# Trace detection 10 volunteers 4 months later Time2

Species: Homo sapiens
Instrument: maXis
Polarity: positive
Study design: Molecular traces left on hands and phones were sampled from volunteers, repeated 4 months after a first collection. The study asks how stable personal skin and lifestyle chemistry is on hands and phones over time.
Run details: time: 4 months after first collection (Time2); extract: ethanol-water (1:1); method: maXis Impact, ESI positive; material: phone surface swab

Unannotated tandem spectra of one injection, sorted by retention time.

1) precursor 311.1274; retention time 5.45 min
|| mz || intensity (%) ||
|| 97.102 || 12 ||
|| 99.115 || 12 ||
|| 109.103 || 14 ||
|| 119.083 || 11 ||
|| 125.095 || 11 ||
|| 142.942 || 26 ||
|| 144.932 || 10 ||
|| 151.150 || 17 ||
|| 157.097 || 16 ||
|| 162.978 || 15 ||
|| 169.066 || 11 ||
|| 183.094 || 10 ||
|| 183.213 || 9 ||
|| 195.096 || 12 ||
|| 219.054 || 12 ||
|| 221.097 || 13 ||
|| 222.024 || 12 ||
|| 228.013 || 18 ||
|| 228.046 || 11 ||
|| 247.216 || 8 ||
|| 251.213 || 9 ||
|| 263.074 || 11 ||
|| 268.274 || 14 ||
|| 270.129 || 12 ||
|| 275.252 || 13 ||
|| 276.204 || 14 ||
|| 277.207 || 11 ||
|| 288.926 || 15 ||
|| 292.217 || 9 ||
|| 293.208 || 12 ||
|| 295.119 || 9 ||
|| 295.226 || 14 ||
|| 299.154 || 12 ||
|| 309.139 || 11 ||
|| 309.167 || 11 ||
|| 311.126 || 100 ||

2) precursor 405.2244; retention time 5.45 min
|| mz || intensity (%) ||
|| 77.044 || 18 ||
|| 87.044 || 18 ||
|| 113.966 || 16 ||
|| 121.105 || 15 ||
|| 147.128 || 19 ||
|| 166.083 || 14 ||
|| 173.046 || 15 ||
|| 179.101 || 16 ||
|| 195.040 || 12 ||
|| 203.119 || 14 ||
|| 213.118 || 17 ||
|| 221.041 || 14 ||
|| 235.096 || 19 ||
|| 249.138 || 17 ||
|| 265.157 || 20 ||
|| 268.966 || 17 ||
|| 277.151 || 12 ||
|| 292.142 || 15 ||
|| 311.137 || 15 ||
|| 321.172 || 15 ||
|| 328.175 || 14 ||
|| 343.695 || 16 ||
|| 357.136 || 15 ||
|| 359.146 || 12 ||
|| 362.660 || 16 ||
|| 363.217 || 13 ||
|| 373.200 || 13 ||
|| 386.183 || 14 ||
|| 386.695 || 17 ||
|| 387.196 || 12 ||
|| 387.240 || 18 ||
|| 387.294 || 13 ||
|| 389.231 || 16 ||
|| 403.210 || 13 ||
|| 403.275 || 12 ||
|| 405.224 || 100 ||

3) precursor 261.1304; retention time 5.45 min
|| mz || intensity (%) ||
|| 82.027 || 11 ||
|| 100.019 || 10 ||
|| 153.006 || 13 ||
|| 201.096 || 15 ||
|| 203.139 || 16 ||
|| 213.080 || 11 ||
|| 222.175 || 10 ||
|| 239.887 || 14 ||
|| 239.921 || 15 ||
|| 250.132 || 11 ||
|| 261.130 || 100 ||

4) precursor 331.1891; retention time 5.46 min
|| mz || intensity (%) ||
|| 95.085 || 53 ||
|| 97.063 || 53 ||
|| 105.069 || 51 ||
|| 148.059 || 51 ||
|| 179.088 || 52 ||
|| 197.122 || 38 ||
|| 208.070 || 39 ||
|| 234.111 || 43 ||
|| 237.215 || 40 ||
|| 239.061 || 52 ||
|| 245.078 || 6 ||
|| 248.143 || 19 ||
|| 268.271 || 53 ||
|| 269.260 || 58 ||
|| 277.201 || 40 ||
|| 285.183 || 49 ||
|| 285.308 || 44 ||
|| 290.179 || 60 ||
|| 291.183 || 30 ||
|| 298.163 || 19 ||
|| 301.848 || 82 ||
|| 308.855 || 43 ||
|| 314.226 || 14 ||
|| 321.147 || 50 ||
|| 329.132 || 50 ||
|| 329.193 || 57 ||
|| 329.319 || 41 ||
|| 331.188 || 100 ||

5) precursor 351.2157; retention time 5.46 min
|| mz || intensity (%) ||
|| 124.120 || 27 ||
|| 125.095 || 27 ||
|| 141.039 || 26 ||
|| 161.131 || 25 ||
|| 163.118 || 29 ||
|| 175.149 || 20 ||
|| 179.072 || 22 ||
|| 185.082 || 25 ||
|| 196.104 || 23 ||
|| 197.128 || 20 ||
|| 201.147 || 14 ||
|| 219.098 || 20 ||
|| 221.079 || 8 ||
|| 235.120 || 16 ||
|| 253.109 || 17 ||
|| 266.088 || 19 ||
|| 267.089 || 26 ||
|| 272.158 || 16 ||
|| 283.123 || 11 ||
|| 289.187 || 26 ||
|| 290.250 || 20 ||
|| 307.186 || 17 ||
|| 309.219 || 23 ||
|| 310.172 || 26 ||
|| 311.127 || 100 ||
|| 321.208 || 11 ||
|| 324.824 || 26 ||
|| 327.113 || 24 ||
|| 329.124 || 16 ||
|| 332.327 || 15 ||
|| 349.088 || 22 ||
|| 349.174 || 18 ||
|| 349.183 || 17 ||
|| 349.200 || 24 ||
|| 351.211 || 88 ||

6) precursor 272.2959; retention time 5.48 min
|| mz || intensity (%) ||
|| 90.972 || 10 ||
|| 95.048 || 10 ||
|| 101.006 || 3 ||
|| 109.026 || 8 ||
|| 111.108 || 4 ||
|| 116.052 || 4 ||
|| 123.122 || 9 ||
|| 153.087 || 7 ||
|| 155.140 || 2 ||
|| 160.158 || 2 ||
|| 171.015 || 8 ||
|| 172.003 || 3 ||
|| 181.158 || 6 ||
|| 182.115 || 7 ||
|| 183.140 || 7 ||
|| 191.188 || 6 ||
|| 209.963 || 6 ||
|| 215.031 || 7 ||
|| 218.198 || 6 ||
|| 219.133 || 9 ||
|| 233.159 || 10 ||
|| 235.200 || 11 ||
|| 238.997 || 9 ||
|| 250.170 || 3 ||
|| 254.187 || 8 ||
|| 254.211 || 9 ||
|| 261.711 || 9 ||
|| 268.829 || 7 ||
|| 268.910 || 8 ||
|| 269.109 || 7 ||
|| 272.293 || 100 ||

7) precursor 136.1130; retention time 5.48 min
|| mz || intensity (%) ||
|| 135.042 || 11 ||
|| 135.102 || 11 ||
|| 136.076 || 7 ||
|| 136.112 || 100 ||

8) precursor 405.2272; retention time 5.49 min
|| mz || intensity (%) ||
|| 99.077 || 16 ||
|| 107.084 || 13 ||
|| 111.114 || 10 ||
|| 121.068 || 12 ||
|| 125.060 || 11 ||
|| 145.021 || 14 ||
|| 179.112 || 14 ||
|| 193.061 || 17 ||
|| 217.135 || 17 ||
|| 225.101 || 12 ||
|| 239.129 || 15 ||
|| 246.044 || 14 ||
|| 277.035 || 10 ||
|| 279.113 || 16 ||
|| 281.074 || 9 ||
|| 292.186 || 14 ||
|| 307.189 || 10 ||
|| 313.123 || 11 ||
|| 319.156 || 10 ||
|| 329.117 || 13 ||
|| 333.148 || 10 ||
|| 337.103 || 13 ||
|| 338.103 || 18 ||
|| 341.136 || 14 ||
|| 346.194 || 13 ||
|| 346.305 || 10 ||
|| 364.877 || 11 ||
|| 369.285 || 11 ||
|| 375.178 || 14 ||
|| 384.093 || 13 ||
|| 385.198 || 15 ||
|| 389.271 || 23 ||
|| 396.208 || 17 ||
|| 403.236 || 16 ||
|| 403.280 || 23 ||
|| 405.224 || 100 ||

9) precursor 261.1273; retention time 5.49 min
|| mz || intensity (%) ||
|| 82.027 || 70 ||
|| 97.065 || 100 ||
|| 164.060 || 77 ||
|| 203.144 || 56 ||
|| 208.119 || 98 ||
|| 219.130 || 45 ||
|| 232.061 || 98 ||
|| 243.230 || 55 ||

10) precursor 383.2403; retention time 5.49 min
|| mz || intensity (%) ||
|| 121.066 || 32 ||
|| 125.094 || 57 ||
|| 136.092 || 34 ||
|| 153.050 || 33 ||
|| 165.088 || 36 ||
|| 166.093 || 27 ||
|| 171.106 || 27 ||
|| 181.160 || 28 ||
|| 195.102 || 32 ||
|| 203.133 || 32 ||
|| 207.092 || 37 ||
|| 213.002 || 29 ||
|| 218.151 || 34 ||
|| 222.113 || 36 ||
|| 227.196 || 27 ||
|| 234.087 || 38 ||
|| 251.080 || 28 ||
|| 270.132 || 32 ||
|| 274.187 || 33 ||
|| 291.190 || 69 ||
|| 292.125 || 33 ||
|| 293.303 || 33 ||
|| 295.075 || 29 ||
|| 298.153 || 38 ||
|| 343.137 || 44 ||
|| 344.142 || 29 ||
|| 363.692 || 32 ||
|| 364.155 || 28 ||
|| 366.238 || 34 ||
|| 367.250 || 31 ||
|| 375.202 || 38 ||
|| 376.193 || 29 ||
|| 380.762 || 33 ||
|| 381.222 || 57 ||
|| 381.257 || 71 ||
|| 383.242 || 100 ||

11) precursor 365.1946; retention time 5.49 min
|| mz || intensity (%) ||
|| 99.115 || 29 ||
|| 161.134 || 27 ||
|| 165.086 || 30 ||
|| 172.988 || 32 ||
|| 173.085 || 37 ||
|| 199.170 || 31 ||
|| 206.131 || 31 ||
|| 207.098 || 26 ||
|| 227.130 || 27 ||
|| 235.142 || 25 ||
|| 237.111 || 24 ||
|| 241.109 || 31 ||
|| 245.078 || 25 ||
|| 249.109 || 53 ||
|| 249.148 || 25 ||
|| 253.141 || 37 ||
|| 259.084 || 21 ||
|| 266.127 || 26 ||
|| 304.228 || 24 ||
|| 319.128 || 23 ||
|| 320.142 || 21 ||
|| 320.263 || 39 ||
|| 321.126 || 22 ||
|| 321.196 || 25 ||
|| 322.207 || 30 ||
|| 323.122 || 37 ||
|| 325.143 || 46 ||
|| 333.137 || 27 ||
|| 339.179 || 26 ||
|| 341.231 || 23 ||
|| 349.278 || 26 ||
|| 349.970 || 23 ||
|| 363.180 || 30 ||
|| 363.226 || 50 ||
|| 363.262 || 24 ||
|| 365.189 || 100 ||

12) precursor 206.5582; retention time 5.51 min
|| mz || intensity (%) ||
|| 87.029 || 29 ||
|| 105.035 || 100 ||
|| 121.125 || 30 ||
|| 123.122 || 23 ||
|| 135.083 || 22 ||
|| 136.964 || 10 ||
|| 157.013 || 22 ||
|| 160.991 || 62 ||
|| 164.055 || 35 ||
|| 166.126 || 26 ||
|| 171.038 || 21 ||
|| 179.008 || 23 ||
|| 195.044 || 48 ||
|| 195.079 || 7 ||
|| 195.113 || 21 ||
|| 196.051 || 24 ||
|| 197.012 || 28 ||
|| 198.015 || 26 ||
|| 204.053 || 37 ||
